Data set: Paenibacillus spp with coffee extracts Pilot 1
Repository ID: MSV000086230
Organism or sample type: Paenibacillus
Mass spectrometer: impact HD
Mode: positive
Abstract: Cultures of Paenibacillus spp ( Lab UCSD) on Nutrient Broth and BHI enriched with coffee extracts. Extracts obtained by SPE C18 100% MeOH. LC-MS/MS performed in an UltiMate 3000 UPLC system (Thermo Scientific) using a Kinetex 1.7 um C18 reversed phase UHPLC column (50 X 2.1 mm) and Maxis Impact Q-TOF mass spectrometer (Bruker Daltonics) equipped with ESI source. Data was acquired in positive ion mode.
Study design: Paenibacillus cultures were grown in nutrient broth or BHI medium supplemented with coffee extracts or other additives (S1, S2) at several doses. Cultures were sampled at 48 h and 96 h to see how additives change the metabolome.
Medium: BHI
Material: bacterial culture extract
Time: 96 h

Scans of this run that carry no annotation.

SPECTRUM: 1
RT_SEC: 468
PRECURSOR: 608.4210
m/z  relative abundance
104.9561  21.1
107.9301  2.4
160.9896  2.5
175.0089  2.8
176.0387  3.7
176.9878  2.4
184.8623  8.6
186.9719  17.5
196.9678  2.6
228.9615  4.0
254.9678  3.8
268.9794  5.5
283.2493  3.0
301.1944  3.3
309.3142  2.4
310.2955  3.7
605.4606  3.8
608.4216  100.0

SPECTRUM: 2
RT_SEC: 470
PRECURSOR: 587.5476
m/z  relative abundance
90.9363  1.9
104.9550  5.4
166.9804  1.3
172.9525  1.4
176.0391  2.3
176.9854  1.1
184.8652  2.7
186.9706  4.7
196.9709  1.0
254.9606  1.5
266.8722  0.9
268.9807  1.5
285.1336  0.9
333.1496  1.2
474.3131  1.2
519.2592  15.4
520.2619  7.3
521.2642  1.1
585.3007  1.3
585.4467  2.1
585.5257  3.4
587.5470  100.0

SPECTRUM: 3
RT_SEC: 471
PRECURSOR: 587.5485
m/z  relative abundance
104.9558  5.5
122.9706  0.8
123.0065  1.0
172.9525  2.4
176.0395  3.0
176.9878  1.0
184.8626  1.2
186.9697  3.6
196.9725  0.9
197.0530  1.1
240.9492  1.1
254.9612  1.8
266.8763  1.2
268.9853  1.0
318.9081  0.8
474.3077  0.9
475.3134  0.9
519.2595  19.2
520.2609  3.4
530.3713  0.9
585.4486  3.6
585.5328  2.9
587.5480  100.0

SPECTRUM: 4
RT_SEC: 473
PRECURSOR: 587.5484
m/z  relative abundance
104.9551  3.8
172.9545  1.3
175.0070  1.1
176.0423  1.9
177.0402  0.9
184.8644  2.1
186.9711  3.4
204.9614  0.8
254.9645  0.8
266.8776  0.8
366.8046  0.8
418.2480  1.2
474.3073  1.7
519.2569  13.5
520.2634  5.7
584.3348  0.8
585.4462  5.4
585.5269  1.2
587.5480  100.0

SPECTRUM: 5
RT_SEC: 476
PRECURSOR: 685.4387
m/z  relative abundance
104.9578  0.6
186.9705  0.6
519.2610  1.7
520.2607  0.5
685.4381  100.0

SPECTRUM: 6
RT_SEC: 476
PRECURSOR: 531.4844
m/z  relative abundance
64.9319  3.4
90.9355  2.3
104.9557  12.1
156.9667  1.7
166.9790  1.7
172.9537  2.0
176.0384  3.3
184.8640  3.9
186.9727  10.0
196.9739  2.2
228.9662  2.1
529.4116  2.3
531.4839  100.0

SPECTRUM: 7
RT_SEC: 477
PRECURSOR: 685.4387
m/z  relative abundance
104.9550  0.5
186.9713  1.0
519.2596  2.3
520.2615  0.8
685.4392  100.0

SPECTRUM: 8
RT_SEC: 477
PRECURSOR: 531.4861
m/z  relative abundance
104.9563  9.0
148.9978  2.1
166.9799  2.0
176.0400  3.0
184.8652  5.3
186.9698  7.3
209.9216  1.9
221.9532  1.9
266.8755  2.6
458.3913  1.9
531.4844  100.0

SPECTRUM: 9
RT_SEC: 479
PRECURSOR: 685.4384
m/z  relative abundance
104.9554  0.6
186.9705  0.9
254.9651  0.6
268.9821  0.6
519.2562  2.3
520.2617  0.8
685.4385  100.0

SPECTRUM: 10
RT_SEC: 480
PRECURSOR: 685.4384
m/z  relative abundance
104.9570  0.6
186.9707  1.1
519.2581  1.7
520.2700  0.6
685.4377  100.0

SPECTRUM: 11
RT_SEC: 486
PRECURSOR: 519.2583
m/z  relative abundance
71.9397  1.3
104.9558  11.2
148.8978  1.7
172.9532  1.3
176.0391  1.6
186.9694  6.6
187.9728  1.2
251.1099  1.2
357.1363  1.3
517.3648  3.2
519.2582  100.0

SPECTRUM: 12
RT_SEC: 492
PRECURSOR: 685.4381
m/z  relative abundance
519.2563  0.8
685.4377  100.0
